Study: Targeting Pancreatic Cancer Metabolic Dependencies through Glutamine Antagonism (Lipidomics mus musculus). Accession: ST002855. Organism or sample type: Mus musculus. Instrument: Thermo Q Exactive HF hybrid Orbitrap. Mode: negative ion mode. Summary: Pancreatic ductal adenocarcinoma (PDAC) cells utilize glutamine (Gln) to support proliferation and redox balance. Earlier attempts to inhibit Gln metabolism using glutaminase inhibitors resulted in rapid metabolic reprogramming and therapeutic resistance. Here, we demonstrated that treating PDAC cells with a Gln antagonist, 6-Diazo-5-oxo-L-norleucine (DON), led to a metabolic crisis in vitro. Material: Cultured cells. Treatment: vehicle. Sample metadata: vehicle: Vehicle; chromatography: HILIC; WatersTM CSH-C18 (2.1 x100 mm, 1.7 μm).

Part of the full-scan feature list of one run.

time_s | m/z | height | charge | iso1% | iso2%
880 | 849.5978 | 2.6e5 | 1 | 39 | -
880 | 822.5798 | 2.3e5 | 1 | 43 | 23
880 | 914.6111 | 2.0e5 | 1 | 45 | 14
880 | 858.6234 | 1.3e5 | 1 | 69 | -
880 | 794.5708 | 1.2e5 | 1 | 44 | -
880 | 996.6142 | 7.4e4 | 1 | 44 | -
880 | 931.6019 | 6.9e4 | - | - | -
880 | 772.5861 | 6.7e4 | 1 | 46 | -
881 | 869.6757 | 1.6e6 | 1 | 57 | 15
881 | 855.6598 | 1.5e5 | 1 | 55 | 13
881 | 951.6791 | 1.4e5 | 1 | 66 | 15
881 | 954.6419 | 1.0e5 | 1 | 54 | 14
881 | 845.6318 | 7.5e4 | - | - | -
881 | 675.5208 | 7.3e4 | - | - | -
883 | 843.6605 | 1.1e6 | 1 | 53 | 15
883 | 768.5554 | 6.0e5 | 1 | 53 | 13
883 | 625.5052 | 6.0e5 | 1 | 43 | 10
883 | 829.6452 | 1.2e5 | 1 | 54 | -
883 | 925.6637 | 1.1e5 | 1 | 46 | -
883 | 611.4895 | 9.8e4 | 1 | 40 | -
883 | 738.5451 | 6.7e4 | 1 | 65 | -
884 | 880.6657 | 1.0e5 | 1 | 61 | -
885 | 651.5211 | 5.6e5 | 1 | 46 | 10
885 | 637.5054 | 1.2e5 | 1 | 45 | -
885 | 857.6478 | 7.2e4 | - | - | -
887 | 818.6291 | 3.1e5 | 1 | 51 | -
889 | 898.6553 | 8.9e4 | 1 | 55 | 18
890 | 744.5557 | 5.4e6 | 1 | 46 | 12
890 | 826.5589 | 5.9e5 | 1 | 48 | 12
890 | 770.5712 | 2.6e5 | 1 | 50 | 13
890 | 752.5604 | 2.4e5 | 1 | 46 | -
890 | 627.5321 | 2.0e5 | 1 | 34 | -
890 | 829.5335 | 1.6e5 | 1 | 55 | 14
890 | 802.5144 | 1.6e5 | 1 | 40 | 29
890 | 908.5621 | 1.2e5 | - | - | -
890 | 812.5432 | 1.0e5 | 1 | 54 | -
890 | 807.5513 | 9.7e4 | 1 | 50 | -
892 | 596.5265 | 3.4e6 | 1 | 39 | 7
892 | 599.5007 | 1.4e6 | 1 | 33 | 8
892 | 582.5107 | 1.2e6 | 1 | 38 | -
892 | 572.4818 | 5.1e5 | 1 | 35 | 30
892 | 714.5450 | 2.6e5 | 1 | 43 | -
892 | 845.6756 | 1.7e5 | 1 | 54 | 19
892 | 840.6577 | 9.9e4 | 1 | 34 | -
892 | 817.6168 | 9.3e4 | - | - | -
892 | 794.5710 | 7.3e4 | - | - | -
893 | 844.6084 | 1.4e5 | 1 | 60 | -
893 | 819.6608 | 1.1e5 | - | - | -
893 | 814.6423 | 1.1e5 | 1 | 54 | -
895 | 677.5369 | 9.0e4 | 1 | 42 | -
895 | 652.5448 | 7.4e4 | - | - | -
896 | 671.5476 | 3.4e5 | 1 | 44 | -
896 | 679.5636 | 1.6e5 | 1 | 48 | -
896 | 657.5319 | 1.2e5 | 1 | 42 | -
896 | 674.5219 | 1.1e5 | - | - | -
896 | 871.6918 | 1.1e5 | 1 | 55 | 17
896 | 653.5482 | 1.1e5 | 1 | 29 | -
896 | 647.5030 | 1.0e5 | 1 | 47 | -
896 | 676.5892 | 7.1e4 | 1 | 46 | -
897 | 857.6762 | 4.1e5 | 1 | 55 | 16
897 | 754.5765 | 3.6e5 | 1 | 49 | 12
897 | 856.6448 | 1.4e5 | 1 | 49 | -
898 | 716.5610 | 2.2e5 | 1 | 43 | 12
898 | 831.6606 | 1.5e5 | 1 | 49 | -
898 | 780.5921 | 1.3e5 | - | - | -
898 | 395.3893 | 1.3e5 | 1 | 32 | -
898 | 839.6855 | 1.1e5 | 1 | 49 | -
898 | 816.6137 | 8.5e4 | - | - | -
900 | 830.6293 | 4.7e5 | 1 | 53 | -
900 | 778.5767 | 1.6e5 | 1 | 44 | -
902 | 646.5650 | 3.7e5 | 1 | 44 | -
902 | 752.5607 | 3.4e5 | 1 | 46 | -
902 | 632.5494 | 7.1e4 | - | - | -
904 | 806.6291 | 7.4e5 | 1 | 52 | 14
904 | 792.6133 | 9.6e4 | 1 | 40 | -
904 | 809.6037 | 9.1e4 | 1 | 33 | 19
904 | 888.6323 | 8.6e4 | 1 | 49 | -
905 | 626.5482 | 6.7e5 | 1 | 41 | 7
905 | 623.5738 | 3.3e5 | 1 | 37 | 9
905 | 858.6601 | 2.8e5 | 1 | 57 | 14
905 | 599.5300 | 1.6e5 | 1 | 40 | 35
905 | 609.5580 | 1.4e5 | 1 | 42 | -
906 | 832.6448 | 2.1e6 | 1 | 52 | 15
906 | 818.6292 | 2.6e5 | 1 | 56 | -
906 | 914.6479 | 2.1e5 | 1 | 51 | 16
906 | 780.5922 | 1.8e5 | 1 | 53 | -
906 | 835.6192 | 1.4e5 | 1 | 46 | 12
906 | 808.6006 | 1.1e5 | - | - | -
906 | 685.5419 | 9.6e4 | 1 | 43 | 12
906 | 900.6323 | 9.4e4 | 1 | 50 | 19
909 | 754.5763 | 3.4e5 | 1 | 48 | -
910 | 886.7006 | 7.6e4 | - | - | -
911 | 728.5609 | 1.4e6 | 1 | 47 | -
911 | 810.5641 | 1.6e5 | 1 | 45 | -
913 | 610.5420 | 1.6e5 | 1 | 48 | -
913 | 613.5165 | 1.2e5 | 1 | 31 | -
914 | 704.5598 | 7.7e4 | - | - | -
914 | 677.5368 | 7.1e4 | 1 | 48 | -
916 | 871.6916 | 7.5e6 | 1 | 56 | 15
916 | 857.6761 | 8.1e5 | 1 | 46 | 12
916 | 953.6948 | 6.4e5 | 1 | 56 | 20
916 | 847.6474 | 3.5e5 | - | - | -
916 | 874.6605 | 3.3e5 | 1 | 58 | 12
916 | 939.6794 | 2.3e5 | 1 | 55 | 13
916 | 797.6551 | 1.1e5 | 1 | 38 | -
916 | 929.6509 | 9.6e4 | 1 | 75 | 36
916 | 1021.6823 | 9.1e4 | 1 | 41 | -
916 | 693.5793 | 8.7e4 | 1 | 38 | -
916 | 1035.6982 | 8.7e4 | 1 | 52 | -
916 | 956.6682 | 8.5e4 | 1 | 54 | -
918 | 730.5763 | 1.5e6 | 1 | 51 | 12
918 | 529.4625 | 1.3e6 | 1 | 38 | 7
918 | 848.6509 | 3.2e5 | 1 | 41 | 19
918 | 900.6705 | 1.8e5 | 1 | 54 | 18
918 | 812.5798 | 1.4e5 | 1 | 49 | 17
919 | 845.6760 | 4.3e6 | 1 | 54 | 16
919 | 831.6607 | 5.0e5 | 1 | 47 | 11
919 | 927.6793 | 4.5e5 | 1 | 53 | 17
919 | 821.6314 | 2.4e5 | 1 | 53 | -
919 | 913.6637 | 1.6e5 | - | - | -
919 | 661.5418 | 1.2e5 | 1 | 39 | -
919 | 771.6389 | 7.7e4 | - | - | -
919 | 903.6345 | 7.3e4 | - | - | -
919 | 1009.6823 | 7.2e4 | - | - | -
919 | 897.7075 | 7.2e4 | 1 | 53 | -
921 | 687.5574 | 1.5e5 | 1 | 47 | -
921 | 611.5260 | 6.8e4 | 1 | 41 | -
922 | 756.5921 | 3.0e5 | 1 | 51 | 12
922 | 627.5210 | 1.6e5 | 1 | 46 | -
923 | 653.5368 | 1.0e6 | 1 | 47 | 11
923 | 703.5526 | 3.0e5 | 1 | 45 | -
923 | 639.5211 | 2.1e5 | 1 | 38 | -
923 | 629.4923 | 9.3e4 | 1 | 49 | -
923 | 782.6079 | 7.8e4 | 1 | 68 | 16
923 | 689.5370 | 7.2e4 | - | - | -
925 | 656.5114 | 9.0e4 | 1 | 22 | -
926 | 679.5524 | 1.0e6 | 1 | 48 | 11
926 | 665.5369 | 2.2e5 | 1 | 46 | 11
926 | 655.5081 | 1.1e5 | - | - | -
926 | 682.5267 | 9.3e4 | 1 | 40 | -
927 | 772.5871 | 7.4e4 | 1 | 45 | -
929 | 868.6893 | 7.4e5 | 1 | 57 | 16
929 | 871.6638 | 4.1e5 | 1 | 49 | 13
929 | 844.6448 | 3.7e5 | - | - | -
929 | 854.6736 | 1.1e5 | 1 | 58 | 13
929 | 780.5921 | 8.9e4 | 1 | 46 | -
929 | 950.6927 | 8.5e4 | 1 | 48 | -
929 | 808.6682 | 7.2e4 | 1 | 41 | -
930 | 873.7073 | 8.3e5 | 1 | 57 | 16
930 | 845.6480 | 7.3e5 | 1 | 48 | -
930 | 955.7103 | 1.0e5 | 1 | 55 | -
931 | 624.5577 | 5.2e6 | 1 | 40 | 9
931 | 627.5320 | 2.7e6 | 1 | 36 | 7
931 | 610.5420 | 1.6e6 | 1 | 41 | -
931 | 842.6734 | 1.5e6 | 1 | 54 | 17
931 | 600.5133 | 8.1e5 | 1 | 37 | 25
931 | 847.6914 | 6.8e5 | 1 | 55 | 14
931 | 818.6292 | 6.5e5 | 1 | 49 | -
931 | 655.5637 | 4.5e5 | 1 | 30 | -
931 | 828.6581 | 2.1e5 | 1 | 56 | -
931 | 652.5891 | 1.7e5 | 1 | 52 | -
931 | 782.6524 | 1.6e5 | - | - | -
931 | 924.6769 | 1.5e5 | - | - | -
931 | 929.6949 | 9.1e4 | 1 | 55 | -
933 | 699.5785 | 6.9e5 | 1 | 42 | -
933 | 685.5627 | 1.6e5 | - | - | -
933 | 885.7073 | 9.9e4 | - | - | -
935 | 707.5948 | 2.2e6 | 1 | 44 | 11
935 | 704.6204 | 1.1e6 | 1 | 48 | 13
935 | 680.5758 | 8.9e5 | - | - | -
935 | 690.6046 | 4.0e5 | 1 | 48 | -
935 | 702.5534 | 1.5e5 | 1 | 39 | -
935 | 675.5342 | 1.4e5 | 1 | 47 | -
935 | 644.5992 | 1.1e5 | - | - | -
935 | 728.6318 | 1.1e5 | - | - | -
935 | 804.5824 | 9.3e4 | 1 | 65 | -
936 | 681.5793 | 1.5e6 | 1 | 39 | 9
936 | 678.6049 | 6.4e5 | 1 | 47 | 11
936 | 654.5605 | 5.4e5 | - | - | -
936 | 664.5893 | 2.0e5 | 1 | 54 | 12
936 | 656.5556 | 1.6e5 | 1 | 49 | 7
936 | 618.5836 | 8.5e4 | 1 | 43 | -
937 | 859.6918 | 5.9e5 | 1 | 45 | 12
939 | 527.4470 | 1.7e5 | 1 | 40 | -
940 | 834.6607 | 2.4e5 | 1 | 48 | -
940 | 705.5685 | 1.1e5 | 1 | 48 | -
941 | 860.6759 | 3.2e5 | 1 | 57 | 17
941 | 886.6917 | 1.5e5 | 1 | 56 | 19
941 | 846.6606 | 7.8e4 | - | - | -
941 | 870.7049 | 7.6e4 | 1 | 51 | -
942 | 844.6895 | 2.0e5 | 1 | 49 | -
942 | 820.6447 | 1.5e5 | 1 | 40 | 19
942 | 847.6641 | 1.4e5 | 1 | 42 | -
942 | 667.5530 | 6.7e4 | 1 | 37 | -
944 | 683.5952 | 1.7e5 | 1 | 39 | 10
944 | 680.6211 | 7.7e4 | 1 | 45 | -
946 | 727.6218 | 1.3e5 | 1 | 53 | -
946 | 657.5794 | 1.1e5 | 1 | 41 | -
946 | 724.6473 | 7.0e4 | 1 | 59 | -
947 | 709.6109 | 1.9e5 | 1 | 50 | 11
947 | 654.5800 | 1.9e5 | 1 | 43 | 27
947 | 756.5923 | 1.7e5 | 1 | 46 | -
947 | 651.6054 | 8.9e4 | 1 | 44 | 15
948 | 695.5952 | 3.7e5 | 1 | 46 | 11
948 | 692.6207 | 2.0e5 | 1 | 48 | 10
948 | 856.6895 | 1.5e5 | 1 | 54 | -
948 | 668.5763 | 1.3e5 | - | - | -
948 | 832.6450 | 8.0e4 | 1 | 61 | -
948 | 859.6642 | 7.7e4 | - | - | -
951 | 705.5684 | 2.4e5 | 1 | 55 | 4
951 | 899.7234 | 2.2e5 | 1 | 59 | 19
951 | 669.5795 | 1.4e5 | - | - | -
951 | 638.5735 | 1.2e5 | 1 | 46 | -
951 | 641.5481 | 1.1e5 | 1 | 30 | -
951 | 666.6049 | 7.2e4 | 1 | 44 | -
952 | 758.6077 | 3.5e5 | 1 | 48 | 11
952 | 784.6236 | 1.6e5 | 1 | 44 | 12
952 | 706.6364 | 9.6e4 | - | - | -
953 | 955.7106 | 5.3e5 | 1 | 51 | 16
953 | 637.5419 | 9.4e4 | 1 | 45 | -
953 | 931.6662 | 8.2e4 | 1 | 59 | 35
953 | 799.6706 | 7.7e4 | - | - | -
955 | 873.7075 | 4.9e6 | 1 | 55 | 16
955 | 859.6920 | 4.9e5 | 1 | 55 | 15
955 | 876.6817 | 3.4e5 | 1 | 53 | 15
955 | 849.6630 | 3.1e5 | 1 | 49 | 28
955 | 941.6949 | 1.8e5 | 1 | 46 | 18
955 | 1037.7136 | 9.2e4 | 1 | 44 | 24
955 | 958.6857 | 7.9e4 | 1 | 53 | -
955 | 1023.6981 | 7.9e4 | 1 | 61 | -
958 | 639.5576 | 3.1e5 | 1 | 38 | 9
958 | 655.5525 | 1.6e5 | 1 | 39 | 7
958 | 707.5839 | 1.4e5 | 1 | 51 | -
958 | 665.5735 | 1.4e5 | 1 | 41 | 12
960 | 681.5682 | 1.1e6 | 1 | 45 | 11
960 | 667.5528 | 2.0e5 | 1 | 48 | 12
960 | 657.5239 | 1.2e5 | 1 | 49 | 24
960 | 684.5427 | 9.6e4 | 1 | 38 | -
964 | 709.6104 | 5.2e6 | 1 | 48 | 11
964 | 706.6362 | 3.4e6 | 1 | 48 | 14
964 | 870.7048 | 2.1e6 | 1 | 56 | 17
964 | 682.5916 | 2.0e6 | - | - | -
964 | 692.6203 | 1.1e6 | 1 | 46 | 11
964 | 873.6793 | 9.2e5 | 1 | 56 | 16
964 | 846.6602 | 8.5e5 | 1 | 53 | 30
964 | 646.6149 | 3.7e5 | 1 | 40 | 10
964 | 856.6892 | 2.6e5 | 1 | 47 | 19
964 | 730.6473 | 2.6e5 | 1 | 46 | 32
964 | 952.7080 | 2.3e5 | 1 | 62 | 15
964 | 806.5981 | 2.2e5 | 1 | 59 | 16
964 | 810.6838 | 2.0e5 | - | - | -
964 | 577.4149 | 1.3e5 | 1 | 40 | -
964 | 738.6260 | 1.1e5 | 1 | 62 | -
964 | 938.6928 | 9.1e4 | - | - | -
965 | 875.7230 | 4.9e5 | 1 | 60 | 16
965 | 690.6411 | 9.3e4 | 1 | 52 | -
967 | 683.5949 | 3.7e6 | 1 | 41 | 7
967 | 652.5894 | 2.5e6 | 1 | 45 | -
967 | 680.6206 | 2.4e6 | 1 | 45 | -
967 | 655.5641 | 1.4e6 | - | - | -
967 | 656.5774 | 1.4e6 | - | - | -
967 | 638.5736 | 7.9e5 | - | - | -
967 | 628.5447 | 3.4e5 | - | - | -
967 | 735.6265 | 9.0e4 | 1 | 55 | -
967 | 664.6257 | 7.9e4 | - | - | -
972 | 862.6917 | 1.1e5 | 1 | 52 | -
972 | 888.7073 | 8.1e4 | 1 | 56 | 14
973 | 848.6762 | 8.1e4 | 1 | 47 | 25
974 | 705.5535 | 1.5e5 | 1 | 49 | 11
974 | 872.7210 | 1.3e5 | 1 | 56 | -
974 | 875.6954 | 8.2e4 | 1 | 48 | -
974 | 708.5282 | 7.8e4 | 1 | 42 | 8
976 | 711.6266 | 9.5e5 | 1 | 49 | 12
976 | 708.6524 | 5.0e5 | 1 | 51 | 14
976 | 684.6077 | 3.7e5 | - | - | -
978 | 685.6107 | 8.5e5 | 1 | 40 | -
978 | 682.6363 | 4.6e5 | 1 | 49 | 11
978 | 658.5918 | 3.3e5 | 1 | 41 | 28
978 | 668.6208 | 1.6e5 | 1 | 43 | -
979 | 729.6379 | 8.8e4 | 1 | 51 | -
979 | 723.6264 | 8.2e4 | 1 | 52 | -
981 | 795.6305 | 3.6e5 | 1 | 63 | 20
981 | 1371.9339 | 1.1e5 | 1 | 69 | 33
982 | 697.6108 | 5.7e5 | 1 | 45 | -
982 | 694.6364 | 3.7e5 | 1 | 48 | 12
982 | 670.5921 | 2.2e5 | 1 | 48 | 29
982 | 680.6206 | 1.1e5 | - | - | -
983 | 901.7394 | 1.4e5 | 1 | 64 | -
989 | 683.5836 | 1.1e5 | 1 | 40 | 11
990 | 667.5893 | 6.9e4 | 1 | 47 | 13
991 | 898.7370 | 1.1e5 | 1 | 59 | 15
993 | 699.6268 | 8.2e4 | 1 | 47 | -
994 | 737.6425 | 2.3e5 | 1 | 51 | 13
994 | 710.6233 | 8.4e4 | - | - | -
996 | 711.6262 | 5.6e6 | 1 | 46 | 11
996 | 708.6520 | 4.3e6 | 1 | 49 | 13
996 | 684.6075 | 2.4e6 | 1 | 44 | 25
996 | 694.6362 | 1.3e6 | 1 | 47 | 10
996 | 648.6306 | 4.2e5 | 1 | 49 | -
996 | 732.6631 | 3.0e5 | 1 | 46 | 44
996 | 808.6138 | 2.3e5 | 1 | 60 | -
996 | 692.6570 | 1.3e5 | 1 | 43 | -
996 | 740.6416 | 1.2e5 | 1 | 58 | -
996 | 680.6206 | 8.5e4 | 1 | 37 | -
996 | 904.8716 | 6.9e4 | - | - | -
998 | 1399.9648 | 2.5e5 | 1 | 86 | 35
998 | 1373.9492 | 8.1e4 | 1 | 82 | 44
1000 | 1425.9819 | 1.0e5 | 1 | 94 | 51
1005 | 794.6232 | 1.8e5 | 1 | 61 | -
1007 | 713.6423 | 7.4e5 | 1 | 45 | 12
1007 | 710.6679 | 5.5e5 | 1 | 50 | 13
1007 | 686.6233 | 2.8e5 | 1 | 46 | 31
1007 | 696.6521 | 1.6e5 | 1 | 51 | -
1010 | 725.6425 | 1.0e5 | 1 | 47 | -
1013 | 1427.9976 | 1.9e5 | 1 | 87 | 44
1013 | 1401.9812 | 1.1e5 | 1 | 87 | 48
1013 | 780.5679 | 1.0e5 | 1 | 54 | -
1015 | 619.4622 | 1.8e5 | 1 | 44 | 8
1015 | 777.5934 | 1.2e5 | 1 | 55 | -
1022 | 739.6582 | 2.2e5 | 1 | 50 | -
1022 | 736.6837 | 1.7e5 | 1 | 49 | -
1022 | 712.6391 | 9.1e4 | 1 | 44 | -
1047 | 805.6250 | 7.2e4 | 1 | 59 | -
1048 | 822.6152 | 1.5e5 | 1 | 57 | -
1055 | 819.6406 | 3.4e5 | 1 | 60 | 19
1072 | 909.7780 | 1.1e5 | 1 | 64 | -
1083 | 849.6330 | 9.4e4 | 1 | 66 | -
1085 | 391.2888 | 2.2e6 | - | - | -
1085 | 506.3780 | 3.0e5 | - | - | -
1086 | 893.6829 | 8.8e4 | - | - | -
1089 | 937.8095 | 3.4e5 | 1 | 65 | 21
1092 | 892.6827 | 2.1e5 | - | - | -
1102 | 392.2923 | 4.6e5 | 1 | 10 | 6
1104 | 891.6802 | 3.0e5 | - | - | -
1105 | 965.8408 | 2.5e5 | 1 | 74 | -
1106 | 464.3317 | 1.1e5 | - | - | -
1112 | 393.2851 | 1.4e5 | - | - | -
1119 | 359.1842 | 6.8e4 | - | - | -
1123 | 933.7275 | 2.7e5 | 1 | 71 | 35
1123 | 368.2421 | 6.9e4 | - | - | -
1124 | 1001.8081 | 9.9e4 | - | - | -
1128 | 1002.8108 | 7.4e4 | - | - | -
1133 | 587.5083 | 8.4e4 | - | - | -
1136 | 1115.8944 | 8.5e4 | 1 | 86 | 49
1137 | 433.3357 | 5.6e5 | 1 | 24 | 4
1137 | 1073.8475 | 6.7e4 | 1 | 83 | -
1138 | 367.2441 | 1.4e5 | - | - | -
1138 | 615.5397 | 7.7e4 | 1 | 44 | -
1138 | 352.2132 | 7.0e4 | 1 | 27 | -
1148 | 848.9279 | 1.1e5 | 1 | 18 | -
1148 | 682.9419 | 9.2e4 | 1 | 13 | -
1148 | 1014.9139 | 8.1e4 | - | - | -
1148 | 516.9556 | 7.0e4 | 1 | 9 | -
1150 | 377.2735 | 7.7e4 | 1 | 21 | -
1161 | 351.2031 | 6.8e4 | - | - | -
1161 | 363.2031 | 6.7e4 | - | - | -
1173 | 375.9431 | 8.2e4 | 1 | 10 | 17
1174 | 389.9590 | 1.1e5 | 1 | 10 | 16
1174 | 389.9953 | 9.9e4 | 1 | 12 | 24
